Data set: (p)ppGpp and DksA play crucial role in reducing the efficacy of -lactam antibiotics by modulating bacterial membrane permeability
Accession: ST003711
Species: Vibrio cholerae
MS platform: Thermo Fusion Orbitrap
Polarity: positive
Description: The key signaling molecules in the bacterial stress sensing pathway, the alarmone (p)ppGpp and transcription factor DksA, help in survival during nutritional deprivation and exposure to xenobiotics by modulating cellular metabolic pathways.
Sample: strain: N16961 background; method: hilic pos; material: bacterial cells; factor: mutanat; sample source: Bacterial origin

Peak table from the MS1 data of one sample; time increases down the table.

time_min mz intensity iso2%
1.37 302.305 3.4e7 24
1.37 454.293 1.1e7 3
1.37 480.309 1.1e7 3
1.37 452.277 6.9e6 -
1.37 318.300 6.3e6 2
1.37 346.332 4.0e6 2
1.37 343.296 1.5e6 -
1.37 426.261 9.0e5 -
1.37 258.279 6.8e5 -
1.37 364.261 6.0e5 -
1.37 494.324 4.6e5 -
1.37 492.249 4.2e5 -
1.37 230.248 4.1e5 -
1.37 432.280 4.0e5 -
1.37 518.264 3.6e5 -
1.37 728.463 3.5e5 11
1.37 388.254 3.4e5 -
1.37 316.321 3.4e5 -
1.37 304.248 3.3e5 -
1.37 726.447 3.3e5 -
1.37 476.307 3.1e5 -
1.37 286.310 2.9e5 -
1.37 520.333 2.9e5 -
1.37 482.324 2.8e5 -
1.37 490.233 2.6e5 -
1.37 344.228 2.5e5 12
1.37 306.264 2.3e5 -
1.37 564.359 2.2e5 -
1.37 521.335 2.0e5 -
1.37 288.253 1.9e5 -
1.37 628.382 1.7e5 -
1.37 362.326 1.6e5 -
1.37 453.210 1.6e5 -
1.37 335.254 1.6e5 -
1.37 497.236 1.5e5 -
1.37 409.183 1.4e5 -
1.37 356.256 1.4e5 -
1.37 584.357 1.4e5 -
1.37 650.396 1.3e5 -
1.37 672.409 1.2e5 -
1.37 314.342 1.2e5 -
1.37 562.343 1.2e5 -
1.37 608.384 1.2e5 -
1.37 381.251 1.1e5 -
1.37 541.262 1.1e5 -
1.37 365.157 1.1e5 -
1.37 652.412 1.1e5 -
1.37 401.349 1.1e5 -
1.37 581.239 9.6e4 -
1.37 700.431 9.6e4 -
1.37 436.282 9.5e4 -
1.37 240.232 9.2e4 -
1.43 453.344 1.1e5 -
1.43 340.259 1.0e5 -
1.46 245.186 1.7e5 -
1.46 227.175 1.7e5 -
1.49 473.265 5.1e5 -
1.49 298.097 4.6e5 5
1.49 218.211 2.0e5 -
1.49 164.093 1.5e5 -
1.49 434.313 1.0e5 -
1.52 296.136 1.7e6 1
1.55 136.940 1.9e5 -
1.55 114.893 9.6e4 -
1.55 123.055 9.3e4 -
1.61 112.896 2.8e5 -
1.70 79.021 6.4e5 6
1.70 754.926 1.2e5 -
1.70 756.923 9.4e4 -
1.73 330.337 1.3e6 2
1.76 302.306 5.0e6 2
1.76 346.332 3.9e5 3
1.76 311.099 3.2e5 -
1.79 318.300 1.4e6 2
1.81 274.274 1.8e7 1
1.81 168.066 2.1e5 -
1.90 246.243 3.2e6 1
1.96 731.999 2.6e5 -
1.96 735.993 2.6e5 -
1.96 737.990 1.6e5 45
1.96 730.002 1.4e5 -
2.02 480.309 4.3e5 4
2.02 262.238 1.5e5 -
2.08 454.293 5.0e5 3
2.08 733.996 3.3e5 -
2.08 452.277 3.2e5 -
2.14 713.067 3.8e6 80
2.14 711.070 3.2e6 -
2.14 717.061 1.7e6 42
2.14 709.073 1.6e6 -
2.14 338.050 4.8e5 -
2.14 285.047 4.5e5 -
2.14 340.047 3.9e5 -
2.14 707.076 3.8e5 -
2.14 287.044 3.0e5 -
2.14 552.060 2.9e5 -
2.14 283.050 2.7e5 -
2.14 553.059 2.6e5 -
2.14 721.055 2.3e5 26
2.14 336.053 2.3e5 -
2.14 177.044 2.1e5 -
2.14 179.041 2.1e5 -
2.14 716.061 2.0e5 -
2.14 499.057 1.7e5 71
2.14 342.044 1.7e5 -
2.14 446.054 1.6e5 60
2.14 393.051 1.5e5 -
2.14 444.057 1.4e5 -
2.14 497.060 1.3e5 -
2.17 554.057 2.7e5 30
2.17 551.062 2.0e5 -
2.17 391.054 1.5e5 -
2.17 550.063 1.4e5 -
2.17 874.073 1.3e5 65
2.17 873.075 1.1e5 -
2.17 605.064 1.1e5 93
2.26 218.212 2.7e6 1
2.26 754.926 1.2e5 -
2.26 756.923 9.4e4 -
2.26 752.929 9.4e4 -
2.29 231.170 5.1e5 -
2.29 130.086 1.5e5 -
2.32 252.109 1.5e5 -
2.35 124.039 1.1e7 -
2.35 112.896 3.1e5 -
2.35 244.264 2.9e5 -
2.35 114.893 9.8e4 -
2.37 282.120 9.5e4 -
2.40 136.062 6.5e5 -
2.40 364.065 2.8e5 -
2.43 326.110 6.7e5 -
2.43 290.269 2.9e5 -
2.46 272.100 1.8e5 -
2.49 182.104 9.6e4 -
2.52 137.046 1.3e7 -
2.52 175.002 4.7e6 8
2.52 273.084 4.7e5 -
2.52 159.028 3.5e5 -
2.52 311.040 3.2e5 8
2.52 212.958 2.1e5 -
2.52 138.043 1.8e5 -
2.52 195.099 1.1e5 -
2.55 356.965 1.2e5 46
2.64 332.331 4.2e6 3
2.70 291.049 5.7e5 8
2.70 217.155 1.6e5 -
2.75 304.300 2.0e7 2
2.75 268.104 2.4e6 -
2.75 288.192 1.4e5 -
2.81 312.326 9.2e4 -
2.84 314.064 6.0e6 7
2.84 276.108 5.7e6 1
2.84 589.164 1.8e6 5
2.84 573.190 8.8e5 5
2.84 321.166 7.2e5 1
2.84 298.090 6.3e5 1
2.84 352.020 3.3e5 15
2.84 551.208 2.7e5 -
2.84 186.076 2.0e5 -
2.84 336.046 9.8e4 -
2.87 334.161 9.0e5 1
2.87 138.055 1.1e5 -
2.90 205.047 9.3e4 -
2.93 171.028 5.9e5 7
2.93 155.054 2.2e5 -
2.93 387.151 1.2e5 -
2.96 286.310 2.6e5 -
2.99 302.196 1.1e7 1
2.99 220.118 6.1e5 -
2.99 233.150 4.2e5 -
2.99 258.170 2.4e5 -
3.02 345.213 1.0e5 -
3.05 139.050 1.4e6 -
3.05 256.300 7.0e5 -
3.05 290.171 3.6e5 -
3.05 219.134 3.0e5 -
3.05 487.287 2.2e5 -
3.05 203.139 1.1e5 -
3.05 246.145 1.1e5 -
3.05 402.213 1.0e5 -
3.08 369.322 4.9e5 -
3.08 285.083 1.5e5 -
3.08 229.155 1.5e5 -
3.08 113.048 1.4e5 -
3.11 112.051 1.3e7 -
3.11 223.094 9.3e6 -
3.11 258.279 4.8e6 1
3.11 274.274 7.8e5 -
3.11 113.054 4.9e5 -
3.11 224.091 2.2e5 -
3.11 133.072 1.1e5 -
3.14 244.264 1.5e5 -
3.14 260.161 1.4e5 -
3.14 377.146 9.4e4 -
3.16 230.248 1.3e7 -
3.16 150.007 1.1e6 7
3.16 341.291 8.4e5 -
3.16 261.050 2.2e5 8
3.16 200.237 1.6e5 -
3.16 74.097 1.4e5 -
